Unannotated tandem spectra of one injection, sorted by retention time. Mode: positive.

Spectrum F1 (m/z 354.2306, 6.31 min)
mz,intensity
89.060,999
89.995,874
107.094,937
109.103,637
143.083,462
144.036,999
163.075,612
193.158,162
205.170,562
211.203,599
212.220,687
229.219,337
262.119,637
293.201,674
322.316,487
337.140,587
354.226,462

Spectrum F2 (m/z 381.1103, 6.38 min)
mz,intensity
133.084,308
161.026,144
161.137,329
195.144,219
204.083,308
237.907,157
243.167,212
283.195,171
289.080,267
290.765,465
339.154,999
348.265,356
361.238,294
363.298,335
364.324,253
365.182,383
379.249,253
381.105,547

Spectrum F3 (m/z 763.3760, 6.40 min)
mz,intensity
118.087,410
177.125,360
193.128,391
213.118,490
222.201,316
260.099,397
345.303,316
365.137,999
421.229,652
421.264,677
421.325,509
426.445,354
437.161,323
468.842,310
520.841,366
531.255,329
573.816,323
579.300,323
725.458,310
759.500,416
760.460,304
761.398,304

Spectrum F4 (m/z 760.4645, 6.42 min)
mz,intensity
99.077,395
113.055,410
114.103,518
118.087,352
137.093,474
157.137,381
166.098,338
167.073,381
191.108,402
195.100,446
205.124,338
231.092,467
276.164,402
332.894,489
335.205,431
359.201,417
399.242,999
409.262,338
481.351,489
552.368,359
707.463,345
757.562,395

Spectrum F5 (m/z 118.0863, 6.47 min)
mz,intensity
108.516,214
118.086,999

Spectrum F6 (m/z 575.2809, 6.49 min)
mz,intensity
121.098,291
127.117,395
163.073,276
205.079,354
215.137,276
222.085,270
227.127,297
230.210,291
245.142,380
265.198,270
335.150,328
338.101,291
357.244,291
371.248,276
372.159,297
381.326,323
443.090,338
495.379,286
509.300,286
539.323,307
557.339,572
575.286,999

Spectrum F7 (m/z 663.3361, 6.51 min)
mz,intensity
99.047,188
183.119,188
189.118,194
198.135,157
237.154,157
325.909,141
341.075,146
348.238,139
365.083,272
366.139,154
417.031,149
419.181,146
436.338,141
455.343,146
461.258,194
471.348,136
499.347,154
543.381,154
598.601,136
611.378,133
645.466,133
663.337,999

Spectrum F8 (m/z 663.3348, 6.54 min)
mz,intensity
109.101,274
125.094,210
184.078,205
229.192,222
259.205,242
261.193,201
295.155,210
313.149,218
341.237,222
343.197,274
354.214,197
459.028,214
499.359,230
516.784,197
527.326,205
543.384,359
547.352,205
594.421,214
645.910,222
661.383,262
661.442,222
663.334,999

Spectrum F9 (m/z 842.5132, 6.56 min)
mz,intensity
125.092,518
129.124,611
153.055,518
163.058,564
175.107,462
176.052,462
181.078,490
206.125,435
227.127,999
239.237,481
282.179,537
295.155,518
313.281,564
314.153,555
375.195,546
392.214,416
427.234,416
501.377,684
526.158,592
538.269,537
779.367,453
824.625,435

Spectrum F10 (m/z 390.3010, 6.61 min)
mz,intensity
107.966,899
149.022,749
163.078,583
207.116,666
229.005,816
247.235,583
265.250,733
306.727,816
311.245,683
313.255,650
332.263,716
347.327,683
351.157,583
353.197,799
356.282,583
357.285,733
363.069,683
371.848,616
373.203,999
374.236,932
376.918,849
388.256,832

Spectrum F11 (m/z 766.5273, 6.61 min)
mz,intensity
113.059,677
133.083,555
149.094,633
171.139,710
194.137,566
205.084,677
227.126,610
231.061,566
277.215,599
284.149,555
291.229,999
302.090,588
335.227,666
391.309,844
449.366,710
455.360,677
485.209,566
521.240,599
589.324,566
606.272,699
624.925,599
762.999,621

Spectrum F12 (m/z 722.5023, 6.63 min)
mz,intensity
89.068,241
107.082,241
131.071,245
133.088,202
177.113,237
183.103,260
184.076,999
247.792,288
274.192,233
290.206,214
292.242,210
293.218,268
317.243,218
318.179,214
326.329,218
373.191,206
401.150,218
438.263,276
483.324,206
515.768,206
585.095,214
720.453,260

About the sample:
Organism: Homo sapiens
Acquired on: maXis
Study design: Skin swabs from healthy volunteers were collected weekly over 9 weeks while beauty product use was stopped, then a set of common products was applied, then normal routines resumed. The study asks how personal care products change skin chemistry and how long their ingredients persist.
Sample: treatment: personal products resumed; material: skin swab, Foot; method: C18 positive ESI, maXis Q-TOF; time: week 9; clinical group: healthy
Title: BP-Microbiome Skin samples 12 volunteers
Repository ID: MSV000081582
